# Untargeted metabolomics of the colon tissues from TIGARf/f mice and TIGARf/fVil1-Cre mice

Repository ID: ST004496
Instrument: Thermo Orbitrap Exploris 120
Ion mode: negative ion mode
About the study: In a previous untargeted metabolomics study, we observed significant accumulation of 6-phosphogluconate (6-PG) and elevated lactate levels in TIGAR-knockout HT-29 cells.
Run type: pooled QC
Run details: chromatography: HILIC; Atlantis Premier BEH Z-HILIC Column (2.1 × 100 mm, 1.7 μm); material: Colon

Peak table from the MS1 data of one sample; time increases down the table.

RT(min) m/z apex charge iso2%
0.65 168.9894 2.4e6 - -
0.65 149.0608 1.4e6 - -
0.65 129.0558 3.1e6 1 -
0.66 85.0043 4.8e5 - -
0.66 137.0244 3.7e6 - -
0.67 137.0244 4.0e6 1 -
0.67 146.9660 1.6e6 - -
0.67 162.9028 7.2e5 - -
0.67 173.9866 6.3e5 - -
0.68 115.0765 1.2e6 - -
0.68 93.0346 6.6e5 - -
0.68 164.9000 6.0e5 - -
0.69 473.2886 4.7e5 - -
0.70 115.0765 1.3e6 1 -
0.70 89.0244 8.9e5 - -
0.70 182.0459 2.7e6 - -
0.72 182.0459 3.6e6 - -
0.72 146.9660 1.7e6 - -
0.73 138.0560 6.2e5 - -
0.73 138.0561 6.3e5 - -
0.75 101.0608 1.2e6 - -
0.75 141.0169 1.1e6 - -
0.75 150.0642 8.5e5 - -
0.76 634.3839 6.9e5 1 -
0.76 188.0022 6.8e5 - -
0.77 245.0125 1.6e6 1 6
0.77 259.0459 1.1e6 - -
0.77 189.0339 8.0e5 - -
0.77 116.9286 6.0e5 - -
0.77 606.3526 2.6e6 1 7
0.77 137.0244 9.1e5 - -
0.77 141.0169 9.1e5 - -
0.78 112.0170 5.6e5 - -
0.78 245.0292 1.3e6 1 -
0.78 195.9976 4.3e5 - -
0.79 79.9573 6.4e5 - -
0.79 216.9812 5.0e5 - -
0.79 114.9363 4.4e5 - -
0.79 105.0710 7.9e5 - -
0.79 193.0230 4.2e5 - -
